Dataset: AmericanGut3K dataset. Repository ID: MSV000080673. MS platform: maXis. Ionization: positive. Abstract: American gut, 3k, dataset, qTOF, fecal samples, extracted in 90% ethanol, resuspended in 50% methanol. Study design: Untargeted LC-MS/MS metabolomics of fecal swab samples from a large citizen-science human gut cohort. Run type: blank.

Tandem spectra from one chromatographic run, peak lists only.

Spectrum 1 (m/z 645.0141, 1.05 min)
strong (>30%): 258.9165 268.9341 442.4271 514.7513 521.9288 572.8476 582.7679 590.8519 620.7494 639.9578

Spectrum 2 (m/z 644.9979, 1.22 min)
strong (>30%): 304.9283 397.8511 452.9430 508.8044 556.9180 595.6929 641.9177 645.0032
medium (5-30%): 351.8857

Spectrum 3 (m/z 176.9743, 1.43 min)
strong (>30%): 119.0462 149.0181
medium (5-30%): 107.9894 116.0712 117.9318 117.9491 167.0208

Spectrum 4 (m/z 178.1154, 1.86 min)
strong (>30%): 114.9737 119.0484 120.0460 136.9588 155.9783 167.0245 174.9823
medium (5-30%): 143.9728 165.9841 166.9822

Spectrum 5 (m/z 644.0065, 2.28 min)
strong (>30%): 644.0132
medium (5-30%): 352.3824 362.9968 395.0231 475.9991 490.6604 541.8278 597.9315 602.0157 641.0079

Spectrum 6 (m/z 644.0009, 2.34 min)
strong (>30%): 644.0086
medium (5-30%): 267.0506 328.0937 341.2101 376.9695 516.7911 548.6616 562.4610 567.8134 640.9839

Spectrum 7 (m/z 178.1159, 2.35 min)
strong (>30%): 91.0556 117.9326 134.8826 135.1204

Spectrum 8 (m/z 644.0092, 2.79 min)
strong (>30%): 644.0129
medium (5-30%): 244.9690 363.9705 467.0157 470.0014 496.0583 518.0215 559.7960 631.1698 641.5035

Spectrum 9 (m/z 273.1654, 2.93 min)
strong (>30%): 273.1683
medium (5-30%): 102.0781 113.0621 142.0911 179.0021 232.8915 246.0639 250.9335 265.1308 266.9079

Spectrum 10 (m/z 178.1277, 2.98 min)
strong (>30%): 119.0497 137.9742 144.0834 149.0259 154.9528 157.9778 166.0299
medium (5-30%): 135.0875

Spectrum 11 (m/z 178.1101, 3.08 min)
strong (>30%): 90.9428 91.0531 119.0484 120.0514 154.9758 167.0210 172.9526

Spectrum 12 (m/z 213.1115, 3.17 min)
strong (>30%): 213.1076
medium (5-30%): 79.0528 125.9849 132.8788 143.9980 172.9534 182.9927 195.0873 195.1498 201.0551

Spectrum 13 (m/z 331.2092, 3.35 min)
strong (>30%): 331.2072
medium (5-30%): 136.9329 190.8733 201.9822 261.9305 263.0607 285.0979 306.9900 329.1627 329.2082

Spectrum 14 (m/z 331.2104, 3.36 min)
strong (>30%): 331.2091
medium (5-30%): 221.0294 227.2001 253.9362 276.0906 327.9960 329.1897
weak (<5%): 194.0913 228.0772 313.2300

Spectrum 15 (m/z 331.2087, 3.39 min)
strong (>30%): 331.2067
medium (5-30%): 237.9094 239.1162 317.9384 329.1927
weak (<5%): 140.0681 186.1150 195.1325 243.9051 263.9521

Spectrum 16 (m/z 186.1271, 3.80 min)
strong (>30%): 145.1062 163.1161
medium (5-30%): 75.0259 93.0391 121.0568 146.1115 163.9385 165.1247 181.1239 186.1311

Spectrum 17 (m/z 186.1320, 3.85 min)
strong (>30%): 163.1153
medium (5-30%): 75.0280 85.0493 102.9707 119.9738 140.0353 145.1035 165.1281 181.1306 186.1311

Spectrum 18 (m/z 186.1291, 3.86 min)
strong (>30%): 145.1023 163.1167 186.1313
medium (5-30%): 75.0225 78.0055 93.0353 127.0955 164.1153 181.1256 181.9483

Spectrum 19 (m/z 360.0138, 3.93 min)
strong (>30%): 87.0450 183.1174 213.1076 217.0594 263.1403 289.0794 291.0695 320.1058 337.0590 337.4174

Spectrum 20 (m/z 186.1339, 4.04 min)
strong (>30%): 163.1151
medium (5-30%): 75.0255 78.9990 81.0674 102.9756 103.0581 123.1162 127.0896 145.1025 163.9399

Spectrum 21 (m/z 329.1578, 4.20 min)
strong (>30%): 329.1562
medium (5-30%): 89.0618 97.1002 99.9837 195.0013 228.9635 238.1184 282.0316 295.2198 327.2073

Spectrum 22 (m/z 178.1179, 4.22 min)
strong (>30%): 178.1217
medium (5-30%): 91.0526 116.9744 119.0472 136.1027 149.0006 149.0247 152.0188 155.9725 158.9887

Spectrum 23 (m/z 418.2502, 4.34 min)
strong (>30%): 217.1211 251.0580 327.0747 336.1298 338.1655 371.2451 373.0255 386.9983 402.3469 418.2531

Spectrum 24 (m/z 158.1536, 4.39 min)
strong (>30%): 158.1521
medium (5-30%): 83.0833 102.0893
weak (<5%): 89.0131 102.9748 115.9631 116.1064 124.9612 125.0020 141.0887

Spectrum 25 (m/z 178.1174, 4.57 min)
strong (>30%): 91.0534 116.0003 119.0480 136.9324 142.9547
medium (5-30%): 93.0685 141.0008 154.9644

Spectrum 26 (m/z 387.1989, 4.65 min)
strong (>30%): 387.2002
medium (5-30%): 132.0930 206.1953 225.1468 252.8546 255.1786 319.9720 342.1995 366.1473 385.1679

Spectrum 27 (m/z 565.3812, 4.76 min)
strong (>30%): 563.3772
medium (5-30%): 565.3787
weak (<5%): 467.0014

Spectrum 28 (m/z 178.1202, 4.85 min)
strong (>30%): 178.1219
medium (5-30%): 118.0751 119.0498 134.0945 136.9311 159.0053
weak (<5%): 91.0482

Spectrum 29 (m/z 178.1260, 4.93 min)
strong (>30%): 178.1230
medium (5-30%): 91.0535 119.0469 174.9612
weak (<5%): 84.9628 118.9196 149.0216

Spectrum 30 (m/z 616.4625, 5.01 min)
strong (>30%): 117.0907 229.9196 243.9409 245.9365 247.9353 352.9473 413.9788 539.9944 558.0092 616.4534

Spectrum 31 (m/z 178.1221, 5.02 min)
strong (>30%): 178.1197
medium (5-30%): 91.0536 119.0522 146.9624 172.9480

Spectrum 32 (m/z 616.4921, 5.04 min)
strong (>30%): 117.0905 175.1291 212.9160 233.1759 245.9296 289.9425 331.9590 393.9856 455.9827 540.0026

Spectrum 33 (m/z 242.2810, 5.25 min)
strong (>30%): 242.2849
medium (5-30%): 85.0994 159.0037 185.1315 186.0540 194.9662 195.0318 196.9205 217.9910 220.9408

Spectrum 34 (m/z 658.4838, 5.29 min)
strong (>30%): 117.0910 175.1318
medium (5-30%): 101.0990 151.9813 229.9403 233.1817 233.2414 291.2159 483.3484 658.4747

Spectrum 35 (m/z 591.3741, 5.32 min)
strong (>30%): 591.3702
medium (5-30%): 129.1006 262.9081 288.0669 365.0804 461.0181 469.2613 546.3725 547.0804 585.7779

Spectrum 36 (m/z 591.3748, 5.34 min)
strong (>30%): 591.3710
medium (5-30%): 140.0812 163.0153 321.2399 358.8951 425.2223 442.9983 571.3947 576.5024 581.4234

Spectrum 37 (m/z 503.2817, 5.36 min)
strong (>30%): 503.2864
medium (5-30%): 105.0725 204.1188 292.9491 327.0116 377.7076 381.2428 407.1490 457.2723 460.1934

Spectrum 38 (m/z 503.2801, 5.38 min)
strong (>30%): 503.2856
medium (5-30%): 159.0042 363.2060 382.2407 399.2392 439.1854 468.4954 482.2238 494.0107 499.8392

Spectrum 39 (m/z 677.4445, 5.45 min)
strong (>30%): 677.4472
medium (5-30%): 86.0955 305.1783 320.1020 342.8930 364.3397 516.5054 520.2191 599.2872 612.3369

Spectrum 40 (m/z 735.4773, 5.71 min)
strong (>30%): 735.4861
medium (5-30%): 251.1814 326.1617 355.2314 548.5242 589.4474 625.0712 625.9965 671.0048 693.0226

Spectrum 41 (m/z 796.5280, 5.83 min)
strong (>30%): 145.0571 213.1227 224.9721 398.2872 433.0307 689.5525 697.3680 755.9816 782.8375 794.2187

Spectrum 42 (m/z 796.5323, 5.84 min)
strong (>30%): 193.9669 399.2216 503.3700 532.3575 560.2828 595.0142 602.3585 648.7968 749.0554 793.4406

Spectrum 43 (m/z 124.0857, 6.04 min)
strong (>30%): 124.0875
medium (5-30%): 88.8696

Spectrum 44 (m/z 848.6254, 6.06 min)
strong (>30%): 117.0907 367.1064 848.6216
medium (5-30%): 176.1333 177.0480 259.1185 341.2437 363.2234 409.9562 554.4926

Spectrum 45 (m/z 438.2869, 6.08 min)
strong (>30%): 438.2867
medium (5-30%): 262.1492 278.1056 333.0305 336.8356 344.9001 414.1146 421.8403 429.2703 436.2733

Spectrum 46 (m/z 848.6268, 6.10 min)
strong (>30%): 848.6203
medium (5-30%): 99.0824 117.0931 226.0074 307.1089 337.2280 352.9221 417.8977 509.2206 846.0508

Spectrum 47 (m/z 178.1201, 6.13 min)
strong (>30%): 178.1232
medium (5-30%): 91.0545 91.9592 119.0494 123.0750 140.9954
weak (<5%): 120.0527 149.0021 159.0026

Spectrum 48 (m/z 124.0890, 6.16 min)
strong (>30%): 124.0388 124.0851
medium (5-30%): 123.0851

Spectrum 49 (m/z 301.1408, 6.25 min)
strong (>30%): 301.1448
medium (5-30%): 84.9345 163.0347 217.9659 245.0801 265.2538 282.2774 283.1718 299.2167 299.2687

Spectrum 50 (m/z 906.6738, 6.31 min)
strong (>30%): 906.6821
medium (5-30%): 117.0891 146.1038 149.1328 164.9232 175.1356 255.0569 305.1896 593.3882 797.0413

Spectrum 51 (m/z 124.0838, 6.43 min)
strong (>30%): 124.0859
weak (<5%): 83.0591 84.0433

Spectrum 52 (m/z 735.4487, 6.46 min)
strong (>30%): 735.4427
medium (5-30%): 168.0751 172.0869 186.1267 233.0356 463.6729 497.2719 585.3935 731.2905 733.5165

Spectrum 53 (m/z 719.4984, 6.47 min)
strong (>30%): 719.4885
medium (5-30%): 142.9373 168.0421 498.0780 506.3535 511.2666 545.2551 607.8080 677.4456 716.5427

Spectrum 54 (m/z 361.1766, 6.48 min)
strong (>30%): 361.1771
medium (5-30%): 204.0961 295.0071 323.2371 359.2054 359.2401
weak (<5%): 250.1761 261.9753 267.2650 319.0702

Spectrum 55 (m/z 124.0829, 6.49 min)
strong (>30%): 124.0867
medium (5-30%): 113.9604
weak (<5%): 108.0646

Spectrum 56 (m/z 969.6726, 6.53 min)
strong (>30%): 969.6750
medium (5-30%): 214.1131 216.9209 222.1067 291.2213 369.0113 885.1479 965.6973 965.7515 966.7059

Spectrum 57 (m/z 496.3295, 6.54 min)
strong (>30%): 496.3322
medium (5-30%): 129.0519 133.0866 163.0387 175.1274 187.9632 234.1865 248.1085 429.2922 493.2342

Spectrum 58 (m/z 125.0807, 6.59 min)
strong (>30%): 125.0789
medium (5-30%): 83.0577 107.0601

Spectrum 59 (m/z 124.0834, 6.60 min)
strong (>30%): 124.0863
weak (<5%): 113.9626

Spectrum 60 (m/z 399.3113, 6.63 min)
strong (>30%): 399.3092
medium (5-30%): 95.0485 128.9466 254.8719 299.1676 338.3223 359.2156 379.3185
weak (<5%): 133.0779

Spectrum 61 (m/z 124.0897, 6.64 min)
strong (>30%): 84.0439

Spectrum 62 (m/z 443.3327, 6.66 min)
strong (>30%): 443.3334
medium (5-30%): 120.0914 189.1364 427.2244 441.2928 441.3294
weak (<5%): 122.1041 170.0952 203.1434 363.1363

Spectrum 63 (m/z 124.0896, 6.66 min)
strong (>30%): 124.0857
weak (<5%): 106.0168

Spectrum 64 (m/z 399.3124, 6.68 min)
strong (>30%): 399.3084
medium (5-30%): 110.0741 138.9066 147.0111 226.9640 242.9713 367.0017 377.2348 397.2017 397.2966

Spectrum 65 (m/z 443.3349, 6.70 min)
strong (>30%): 443.3340
weak (<5%): 80.9474 329.1823 340.8153 346.9742 357.1444 438.2701 441.2625

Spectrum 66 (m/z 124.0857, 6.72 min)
strong (>30%): 124.0855
medium (5-30%): 80.0427

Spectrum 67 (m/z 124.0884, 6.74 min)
strong (>30%): 124.0879
weak (<5%): 84.0446

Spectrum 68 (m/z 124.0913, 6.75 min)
strong (>30%): 83.0590
medium (5-30%): 84.0443 90.9475 116.9728

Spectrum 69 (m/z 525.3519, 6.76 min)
strong (>30%): 525.3500
medium (5-30%): 82.0340 117.0892 133.0883 186.1253 215.1468 242.2989 244.1602 327.1931 509.4015

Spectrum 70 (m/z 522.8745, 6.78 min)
strong (>30%): 117.0893 128.9529 175.1327 186.1258 216.1879 242.2877 299.0631 327.2003 509.4135 520.2617

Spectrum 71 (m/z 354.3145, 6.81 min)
strong (>30%): 313.2881 331.2979 354.3175
medium (5-30%): 89.0423 133.1023 230.1588 294.7325 311.1720 314.2877 349.3202

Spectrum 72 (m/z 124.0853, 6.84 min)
strong (>30%): 124.0850
weak (<5%): 105.0446

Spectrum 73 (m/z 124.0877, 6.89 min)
strong (>30%): 124.0859
weak (<5%): 83.0593

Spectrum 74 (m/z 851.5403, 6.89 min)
strong (>30%): 851.5329
medium (5-30%): 203.1287 247.9827 250.0554 385.3106 437.2042 467.1866 712.4661 747.4526 806.5014

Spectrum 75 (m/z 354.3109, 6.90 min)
strong (>30%): 119.0720 131.0883 147.0779 331.3020 332.3049 352.2689
medium (5-30%): 95.0147 145.1066 181.1590 245.2228

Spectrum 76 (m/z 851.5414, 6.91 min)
strong (>30%): 851.5361
medium (5-30%): 128.0477 144.0908 325.2016 438.2183 606.1135 805.5485 807.5338 847.5751 848.6082

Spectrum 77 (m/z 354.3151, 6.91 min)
strong (>30%): 77.0043 101.0440 107.0523 113.0772 117.0754 135.0853 145.0974 149.0924 331.3096 354.3175

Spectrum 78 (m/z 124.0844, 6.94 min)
strong (>30%): 124.0862
weak (<5%): 83.0600 106.0255 106.0625

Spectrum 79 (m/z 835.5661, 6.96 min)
strong (>30%): 835.5721
medium (5-30%): 122.0623 158.1217 159.1368 168.1018 335.1057 561.2740 793.2800 796.5423 820.0756

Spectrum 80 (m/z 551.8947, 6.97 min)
strong (>30%): 164.9189 215.1483 256.8896 270.8667 278.9336 282.2791 291.2404 338.2273 371.1575 503.9673

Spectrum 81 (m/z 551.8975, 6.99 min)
strong (>30%): 115.0763 117.0928 121.0636 142.9365 215.1433 273.1700 327.2003 407.2947 485.1089 534.3879

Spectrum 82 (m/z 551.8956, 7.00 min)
strong (>30%): 115.9556 117.0932 193.0823 256.1678 302.7118 376.9767 543.3914 543.8834 546.8644 551.8951

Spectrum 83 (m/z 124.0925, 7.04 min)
strong (>30%): 105.9520

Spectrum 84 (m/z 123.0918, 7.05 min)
strong (>30%): 123.0916
medium (5-30%): 105.0463

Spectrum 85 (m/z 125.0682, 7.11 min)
strong (>30%): 80.0439 84.0442 125.0712

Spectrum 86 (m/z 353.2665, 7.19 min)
strong (>30%): 331.3029 353.2699
medium (5-30%): 95.0161 121.0678 149.0973 252.9588 308.1192 313.2916 321.7285 332.2967

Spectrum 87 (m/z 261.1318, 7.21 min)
strong (>30%): 175.0623 261.1356
medium (5-30%): 125.0382 146.0598 176.0688 176.0857 188.0676 220.1203 259.1154

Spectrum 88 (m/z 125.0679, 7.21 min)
strong (>30%): 83.0611

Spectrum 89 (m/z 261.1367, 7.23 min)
strong (>30%): 121.0993 168.9802 175.0621 175.0961 188.0631 214.2107

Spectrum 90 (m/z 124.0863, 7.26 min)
strong (>30%): 124.0858
weak (<5%): 83.0520

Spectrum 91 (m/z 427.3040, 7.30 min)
strong (>30%): 427.3062
medium (5-30%): 125.0218 127.1117 208.1047 301.1452 347.7881 424.2781 424.4861
weak (<5%): 277.0879 324.9202

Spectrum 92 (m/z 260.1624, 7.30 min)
strong (>30%): 260.1637
medium (5-30%): 146.0639 149.0910 175.0626 202.0694 246.0505
weak (<5%): 97.0994 147.0604 164.9189 176.0628

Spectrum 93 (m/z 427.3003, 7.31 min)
strong (>30%): 427.3030
medium (5-30%): 227.2043 386.2208 425.2658
weak (<5%): 169.0291 218.2527 319.3036 323.2555 381.9643 425.3096

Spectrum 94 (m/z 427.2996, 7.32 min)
strong (>30%): 427.3047
medium (5-30%): 143.0153 301.1336 315.1177 328.0970 373.1296 391.8741 425.3394
weak (<5%): 162.9082 425.2270

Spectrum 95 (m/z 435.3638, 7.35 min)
strong (>30%): 98.9830
medium (5-30%): 85.1012 116.9899 267.1776 410.2310 411.2375 417.0615 433.2872

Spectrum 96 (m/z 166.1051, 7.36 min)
strong (>30%): 124.0869
medium (5-30%): 85.0373 123.0916 148.0863

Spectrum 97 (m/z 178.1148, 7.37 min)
strong (>30%): 91.0541 119.0436 158.9025

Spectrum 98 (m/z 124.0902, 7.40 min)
strong (>30%): 124.0872
weak (<5%): 84.0466

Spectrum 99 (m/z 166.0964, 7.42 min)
strong (>30%): 124.0865 166.0993
medium (5-30%): 125.0688 126.1366 148.0801 151.0078

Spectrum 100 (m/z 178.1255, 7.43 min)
strong (>30%): 178.1238
medium (5-30%): 91.0506 119.0526 121.0550 123.1138

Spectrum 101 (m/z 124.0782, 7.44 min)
strong (>30%): 83.0606 107.0599

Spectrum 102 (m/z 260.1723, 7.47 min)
strong (>30%): 175.0622 220.9030 242.0821
medium (5-30%): 147.0663 148.0349 174.0519

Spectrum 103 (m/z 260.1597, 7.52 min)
strong (>30%): 103.0489 147.0680 155.0751 165.9193 176.0617 189.0576 189.0831 200.9228 205.0853 243.1627

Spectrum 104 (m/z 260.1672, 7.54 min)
strong (>30%): 260.1640
medium (5-30%): 175.0630 177.0765
weak (<5%): 146.0645 159.1167 188.0745 189.0759

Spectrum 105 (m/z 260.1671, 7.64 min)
strong (>30%): 260.1646
medium (5-30%): 146.0594 175.0615 219.1709
weak (<5%): 200.1120 202.0817 207.8725 208.9022 217.8934 253.8718

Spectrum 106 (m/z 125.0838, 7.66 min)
strong (>30%): 125.0833
medium (5-30%): 82.0652 83.0633 84.0814 116.9749

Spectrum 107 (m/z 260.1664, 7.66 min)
strong (>30%): 260.1640
medium (5-30%): 147.0706 175.0637
weak (<5%): 123.1185 162.0535 175.0363 188.0760 190.0833 235.8675 253.9107

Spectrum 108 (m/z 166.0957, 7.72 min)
strong (>30%): 124.0871 166.0974
medium (5-30%): 123.0744 142.9708

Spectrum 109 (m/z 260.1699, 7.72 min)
strong (>30%): 175.0649
medium (5-30%): 118.0643 149.0124 158.0608 188.0697 231.0303 246.1953

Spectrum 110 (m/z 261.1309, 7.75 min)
strong (>30%): 175.0644 261.1271
medium (5-30%): 157.0896 174.0568 190.0824 235.1676 259.2804

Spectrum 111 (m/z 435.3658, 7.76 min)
strong (>30%): 98.9831
medium (5-30%): 85.1005 103.0718 116.9919 135.0837 192.9064 196.0583 211.0587 224.1373
weak (<5%): 153.9547

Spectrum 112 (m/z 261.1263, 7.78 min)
strong (>30%): 175.0639
medium (5-30%): 146.0634 147.0586 164.1117 177.0685 193.0403 202.0978 230.1149

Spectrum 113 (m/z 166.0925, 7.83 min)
strong (>30%): 124.0868
medium (5-30%): 83.0601 124.1438 125.0693 148.0949

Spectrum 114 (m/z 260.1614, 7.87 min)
strong (>30%): 260.1644
medium (5-30%): 175.0625
weak (<5%): 124.0851 145.0841 175.0377 176.0672 188.0654 200.1010 229.0473 241.2669

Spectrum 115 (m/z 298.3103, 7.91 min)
strong (>30%): 298.3070
medium (5-30%): 116.1068 155.0574 255.1102 257.2466 279.2371 282.2749
weak (<5%): 213.0629 280.1993

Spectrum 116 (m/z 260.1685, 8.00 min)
strong (>30%): 147.0655 175.0598 188.0735
medium (5-30%): 148.0708 200.0750 215.8617 236.8869 258.1482

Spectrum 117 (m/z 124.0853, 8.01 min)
strong (>30%): 124.0869
medium (5-30%): 83.0575
weak (<5%): 84.0566 100.9517

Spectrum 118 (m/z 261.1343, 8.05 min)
strong (>30%): 175.0625 261.1362
medium (5-30%): 146.0553 176.0715 188.0682 245.1341 259.1409
